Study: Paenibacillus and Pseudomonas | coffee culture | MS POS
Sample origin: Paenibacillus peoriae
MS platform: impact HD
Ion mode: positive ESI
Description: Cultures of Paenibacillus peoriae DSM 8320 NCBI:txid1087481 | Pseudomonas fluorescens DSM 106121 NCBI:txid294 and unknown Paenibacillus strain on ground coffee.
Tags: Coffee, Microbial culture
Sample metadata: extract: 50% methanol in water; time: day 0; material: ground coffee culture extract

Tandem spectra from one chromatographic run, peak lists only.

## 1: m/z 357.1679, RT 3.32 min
95.998 82
103.010 12
120.040 100
128.010 11
146.024 83
147.026 11
166.054 35
207.085 10
355.153 20
357.169 55

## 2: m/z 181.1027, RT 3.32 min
83.012 13
111.012 100
123.015 7
125.031 13
137.034 26
138.039 8
151.051 15
152.059 12
165.060 9
181.103 13

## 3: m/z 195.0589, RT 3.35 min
83.011 7
108.998 3
110.028 24
123.003 12
132.043 2
136.038 3
138.029 100
139.032 6
183.037 3
195.059 28

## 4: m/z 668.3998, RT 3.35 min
86.048 54
284.104 16
312.103 51
397.198 80
398.202 22
425.195 100
426.198 24
538.286 40
665.319 12
666.323 20

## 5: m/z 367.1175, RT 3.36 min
120.039 10
135.005 14
144.993 16
146.024 10
163.006 100
188.040 20
190.054 10
338.194 11
365.142 22
365.165 18

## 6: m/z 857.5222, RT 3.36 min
86.048 4
110.030 5
163.005 5
370.194 4
452.246 4
854.358 8
854.413 12
855.398 10
855.441 11
857.522 100

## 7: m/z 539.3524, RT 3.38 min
86.048 100
199.152 15
227.151 6
268.145 18
296.143 40
297.145 8
381.239 30
382.241 7
409.235 32
410.237 9

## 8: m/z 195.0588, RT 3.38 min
83.011 4
108.997 3
110.028 22
123.002 12
138.029 100
139.032 7
152.060 3
195.059 28

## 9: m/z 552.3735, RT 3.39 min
86.048 10
110.029 17
182.087 11
183.119 40
211.117 55
227.090 11
229.131 100
230.134 12
324.213 12
552.373 13

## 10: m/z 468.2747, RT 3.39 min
70.012 14
86.048 24
155.047 19
156.069 9
172.077 100
173.063 8
173.077 9
465.202 9
466.183 21
466.220 16

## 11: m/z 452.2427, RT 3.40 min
86.048 15
110.028 100
120.041 16
156.042 40
159.058 24
245.105 17
271.123 13
449.225 14
450.189 47
450.220 34

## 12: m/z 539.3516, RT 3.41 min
86.048 100
87.051 8
199.153 13
268.146 12
296.143 35
381.240 25
409.236 28
536.237 8
537.251 10
537.297 7

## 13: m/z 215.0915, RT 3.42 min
105.026 73
109.032 26
111.012 100
137.032 43
160.042 20
172.045 33
198.062 24
200.040 21
213.077 26
215.091 29

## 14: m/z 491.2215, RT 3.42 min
147.009 56
179.087 19
207.086 27
219.124 49
293.136 30
311.148 34
329.161 100
330.165 24
488.169 19
489.204 32

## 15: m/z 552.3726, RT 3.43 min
86.048 18
110.028 19
120.040 17
150.056 29
183.120 33
211.118 58
229.130 100
549.253 20
550.243 29
550.321 16

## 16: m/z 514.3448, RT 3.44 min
140.070 24
154.088 97
155.091 10
157.099 40
171.117 100
172.120 12
309.201 18
323.218 11
327.213 19
341.230 11

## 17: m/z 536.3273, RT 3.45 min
86.048 15
166.090 12
194.089 8
349.196 40
350.200 7
363.213 22
364.217 6
533.330 24
534.334 10
536.328 100

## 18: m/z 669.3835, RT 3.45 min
86.048 94
245.163 27
312.102 62
397.198 100
398.200 26
425.195 97
538.283 33
666.310 22
667.273 32
667.332 31

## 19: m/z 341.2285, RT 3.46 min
80.985 4
109.059 5
154.088 100
155.091 12
171.117 34
188.039 4
202.059 4
296.112 4
339.126 6
339.154 5

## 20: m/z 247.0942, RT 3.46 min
135.053 32
160.042 23
174.056 17
175.053 25
187.056 23
201.074 41
204.054 25
229.072 100
230.083 41
245.105 76

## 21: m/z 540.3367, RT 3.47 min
86.048 100
155.047 8
183.047 8
199.152 15
227.151 6
245.164 31
268.146 14
296.143 26
381.239 13
409.236 8

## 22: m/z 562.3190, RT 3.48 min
207.087 5
245.092 5
336.139 17
403.223 6
449.230 53
450.233 13
560.201 4
560.227 4
560.263 4
562.319 100

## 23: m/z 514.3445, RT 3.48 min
140.070 39
154.088 89
156.141 11
157.100 49
171.117 100
309.199 23
323.217 12
327.212 22
341.230 14
512.217 12

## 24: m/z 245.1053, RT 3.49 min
135.054 38
160.042 21
174.061 19
187.056 25
202.059 18
213.076 24
215.055 46
229.072 100
230.080 64
245.106 71

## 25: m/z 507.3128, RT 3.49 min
86.048 33
158.084 45
233.140 29
235.121 100
392.243 30
394.224 27
504.215 35
505.213 38
505.332 68
507.314 91

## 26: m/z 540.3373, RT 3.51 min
86.048 100
171.118 7
199.153 13
227.152 7
245.164 18
268.145 13
296.142 23
381.239 11
409.233 10
537.328 8

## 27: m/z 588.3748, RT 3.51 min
120.040 16
183.120 13
211.117 18
217.108 57
229.130 30
245.106 100
246.109 13
358.200 45
585.265 16
586.267 24

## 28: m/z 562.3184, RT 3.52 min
207.086 69
227.089 16
245.091 55
336.140 21
358.185 17
449.230 58
559.252 16
560.227 30
560.280 19
562.321 100

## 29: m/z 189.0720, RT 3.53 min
118.024 47
121.035 66
132.042 63
145.040 65
146.025 56
147.032 84
159.059 78
160.041 94
162.058 52
189.071 100

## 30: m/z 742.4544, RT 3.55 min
155.047 59
183.119 80
211.117 99
231.147 38
324.213 46
441.300 100
512.284 36
625.370 44
740.358 29
742.457 45
